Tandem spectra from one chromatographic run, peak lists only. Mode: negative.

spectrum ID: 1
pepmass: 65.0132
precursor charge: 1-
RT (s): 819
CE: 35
#Peak m/z;relative abundance
65.0133;999
64.0055;22
64.9690;13
63.9613;8
//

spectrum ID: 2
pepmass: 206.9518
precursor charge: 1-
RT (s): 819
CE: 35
#Peak m/z;relative abundance
206.9518;999
132.9833;68
74.9926;20
122.9416;16
178.9324;8
140.9645;7
126.9041;6
188.9414;6
//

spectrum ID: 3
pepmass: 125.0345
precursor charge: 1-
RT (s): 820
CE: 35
#Peak m/z;relative abundance
125.0344;999
96.9756;468
81.9519;449
83.9003;314
//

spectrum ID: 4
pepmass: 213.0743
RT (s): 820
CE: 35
#Peak m/z;relative abundance
213.0780;999
64.9690;220
149.1155;117
63.9612;102
147.0999;66
142.0042;50
141.0006;36
93.0527;34
136.0427;25
92.0494;25
157.0153;22
148.1122;17
137.0462;16
65.9684;15
156.0115;14
146.0965;10
66.9648;7
//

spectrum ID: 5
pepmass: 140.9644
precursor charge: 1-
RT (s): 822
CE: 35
#Peak m/z;relative abundance
74.9925;999
63.9612;47
//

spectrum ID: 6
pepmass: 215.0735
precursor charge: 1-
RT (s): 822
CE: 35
#Peak m/z;relative abundance
215.0737;999
148.9609;417
66.9648;223
149.1156;132
65.9570;109
174.9405;93
147.0998;84
192.9511;75
143.9998;58
144.0080;52
74.9926;48
188.9539;41
132.9832;39
142.9964;38
93.0528;35
92.0493;27
138.0385;25
139.0419;18
159.0109;18
149.9619;16
158.0073;13
192.9720;12
171.0195;9
//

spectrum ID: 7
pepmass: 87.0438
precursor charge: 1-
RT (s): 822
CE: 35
#Peak m/z;relative abundance
87.0439;999
73.6477;66
78.2191;53
62.7083;52
83.1543;52
57.2234;50
56.4944;49
70.5450;47
67.6829;46
68.1875;45
54.2611;45
67.7574;45
55.3239;44
73.5733;44
//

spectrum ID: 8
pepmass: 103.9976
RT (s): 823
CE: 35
#Peak m/z;relative abundance
60.0079;999
65.9858;181
//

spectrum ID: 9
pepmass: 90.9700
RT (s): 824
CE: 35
#Peak m/z;relative abundance
90.9701;999
74.9895;73
50.0024;23
59.9659;8
//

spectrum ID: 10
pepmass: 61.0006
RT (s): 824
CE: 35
#Peak m/z;relative abundance
60.9919;999
//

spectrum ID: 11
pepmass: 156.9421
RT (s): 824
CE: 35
#Peak m/z;relative abundance
90.9701;999
93.0527;194
74.9926;103
130.0400;82
156.9424;56
133.9841;53
92.0493;37
65.0133;31
115.0290;28
79.9800;21
78.9722;21
//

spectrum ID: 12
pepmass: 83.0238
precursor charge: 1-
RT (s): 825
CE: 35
#Peak m/z;relative abundance
83.0238;999
65.0132;10
//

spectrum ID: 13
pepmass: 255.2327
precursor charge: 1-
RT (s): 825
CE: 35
#Peak m/z;relative abundance
255.2328;999
241.9229;33
228.9326;27
74.9927;22
148.9608;18
172.9758;17
241.9109;16
214.9332;15
215.9432;11
232.9433;10
188.9536;9
250.9395;9
132.9829;8
76.9900;8
229.9323;8
228.9215;7
174.9400;7
//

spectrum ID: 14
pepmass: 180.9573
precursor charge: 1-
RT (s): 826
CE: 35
#Peak m/z;relative abundance
74.9926;999
140.9646;415
158.9753;164
75.9933;30
180.9572;22
//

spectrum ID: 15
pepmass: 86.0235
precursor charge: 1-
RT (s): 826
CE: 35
#Peak m/z;relative abundance
86.0235;999
64.0158;102
53.9384;100
//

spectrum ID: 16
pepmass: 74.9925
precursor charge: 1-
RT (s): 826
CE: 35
#Peak m/z;relative abundance
74.9926;999
59.9661;7
//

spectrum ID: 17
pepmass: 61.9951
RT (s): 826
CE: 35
#Peak m/z;relative abundance
61.9872;999
61.9952;229
//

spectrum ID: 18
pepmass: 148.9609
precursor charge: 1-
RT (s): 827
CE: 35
#Peak m/z;relative abundance
148.9609;999
74.9926;593
75.9934;16
90.9701;14
106.0399;13
//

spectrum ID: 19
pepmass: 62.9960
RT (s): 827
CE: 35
#Peak m/z;relative abundance
62.9961;999
60.9919;6
//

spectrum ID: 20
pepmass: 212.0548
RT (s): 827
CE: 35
#Peak m/z;relative abundance
64.9690;999
148.1122;597
63.9612;486
141.0006;402
146.0966;353
92.0493;286
136.0428;206
156.0116;197
93.0334;42
134.0272;37
//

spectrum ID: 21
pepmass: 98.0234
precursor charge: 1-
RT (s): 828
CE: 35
#Peak m/z;relative abundance
98.0236;999
74.0043;35
73.9811;32
90.0581;28
82.9910;25
//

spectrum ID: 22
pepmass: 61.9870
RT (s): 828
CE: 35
#Peak m/z;relative abundance
61.9872;999
61.9952;244
//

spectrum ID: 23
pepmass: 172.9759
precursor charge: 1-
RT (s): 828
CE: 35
#Peak m/z;relative abundance
132.9832;999
172.9760;940
74.9926;492
154.9588;276
90.9701;247
154.9467;153
132.0556;57
133.9840;49
146.0350;36
91.0288;33
65.0133;28
//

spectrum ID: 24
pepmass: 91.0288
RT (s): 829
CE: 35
#Peak m/z;relative abundance
91.0289;999
74.9895;590
50.0024;227
59.9662;47
64.0180;47
//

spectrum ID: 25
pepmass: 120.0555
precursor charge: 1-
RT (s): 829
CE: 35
#Peak m/z;relative abundance
120.0556;999
94.9920;78
79.0289;44
61.9871;35
65.0133;30
105.0322;18
65.9973;15
102.9224;15
93.0081;14
67.0989;11
//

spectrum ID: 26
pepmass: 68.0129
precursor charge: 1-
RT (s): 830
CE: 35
#Peak m/z;relative abundance
68.0130;999
50.0024;340
65.9973;31
//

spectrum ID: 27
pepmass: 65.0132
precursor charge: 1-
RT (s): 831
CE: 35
#Peak m/z;relative abundance
65.0133;999
64.0054;26
64.9690;14
//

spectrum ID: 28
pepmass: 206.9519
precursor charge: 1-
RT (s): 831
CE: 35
#Peak m/z;relative abundance
206.9519;999
132.9833;65
74.9926;21
126.9039;9
188.9415;7
//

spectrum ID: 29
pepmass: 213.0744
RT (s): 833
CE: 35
#Peak m/z;relative abundance
213.0780;999
64.9690;212
149.1155;122
63.9612;97
147.0999;73
142.0042;46
141.0005;36
93.0527;33
136.0428;28
92.0493;27
157.0151;21
137.0464;17
148.1123;17
65.9684;17
156.0116;16
66.9648;10
146.0964;9
94.0367;5
134.0270;5
//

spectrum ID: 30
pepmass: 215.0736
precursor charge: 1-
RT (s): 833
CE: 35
#Peak m/z;relative abundance
215.0737;999
148.9610;394
66.9648;223
149.1156;143
65.9570;107
174.9405;101
147.0999;89
192.9513;78
144.0080;49
74.9926;42
143.9998;39
142.9964;34
132.9832;33
93.0527;33
188.9540;33
138.0386;27
159.0109;27
92.0494;23
158.0073;18
139.0420;18
192.9724;9
//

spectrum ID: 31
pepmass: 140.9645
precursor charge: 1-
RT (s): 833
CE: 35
#Peak m/z;relative abundance
74.9926;999
63.9612;40
//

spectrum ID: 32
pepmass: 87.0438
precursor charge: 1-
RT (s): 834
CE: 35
#Peak m/z;relative abundance
87.0439;999
64.7458;75
64.7970;54
70.3741;53
70.3782;53
64.8230;52
66.1490;50
67.4542;49
84.0242;45
73.4979;43
67.5431;42
//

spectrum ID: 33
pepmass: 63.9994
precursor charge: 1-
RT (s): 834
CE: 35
#Peak m/z;relative abundance
63.9995;999
54.9796;26
//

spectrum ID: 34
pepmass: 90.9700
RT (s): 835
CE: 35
#Peak m/z;relative abundance
90.9701;999
74.9896;101
50.0024;27
64.0181;9
88.9400;8
81.0798;6
79.0016;6
//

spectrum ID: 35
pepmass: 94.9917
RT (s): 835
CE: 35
#Peak m/z;relative abundance
76.9688;999
94.9918;330
//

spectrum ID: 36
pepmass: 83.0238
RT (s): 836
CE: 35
#Peak m/z;relative abundance
83.0239;999
65.0132;12
56.0004;6
76.9321;6
65.9973;5
//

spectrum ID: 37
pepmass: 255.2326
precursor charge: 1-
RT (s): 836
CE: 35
#Peak m/z;relative abundance
255.2329;999
241.9230;30
228.9325;25
148.9613;22
74.9926;20
172.9760;19
214.9334;13
188.9536;13
242.9224;11
241.9350;8
241.9120;8
174.9400;8
202.9543;8
192.9512;7
215.9437;7
228.9213;7
229.9323;7
127.9318;6
172.9154;6
216.9548;5
//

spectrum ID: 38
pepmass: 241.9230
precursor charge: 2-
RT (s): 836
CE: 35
#Peak m/z;relative abundance
74.9926;999
241.9234;914
215.9436;783
228.9338;767
228.9050;350
75.9934;290
431.8304;200
216.4443;198
229.4337;187
76.9902;185
175.9746;184
217.9141;174
237.9394;170
330.8604;164
227.0324;156
98.4431;155
250.9399;152
438.3293;148
357.0547;144
202.9542;136
187.9300;130
113.6511;126
73.5662;124
142.5509;123
51.2189;118
64.1303;113
51.9426;103
//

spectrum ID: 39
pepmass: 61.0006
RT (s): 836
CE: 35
#Peak m/z;relative abundance
60.9919;999
//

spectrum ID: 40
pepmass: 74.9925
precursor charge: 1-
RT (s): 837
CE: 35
#Peak m/z;relative abundance
74.9926;999
59.9661;7
//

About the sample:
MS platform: Q Exactive
This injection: run type: standard; method: HILIC negative mode DDA; material: standard mix of compounds in water; sample source: Standards; chromatography: HILIC; SeQuant ZIC- pHILIC (150 x 2.1mm,5um)
Project: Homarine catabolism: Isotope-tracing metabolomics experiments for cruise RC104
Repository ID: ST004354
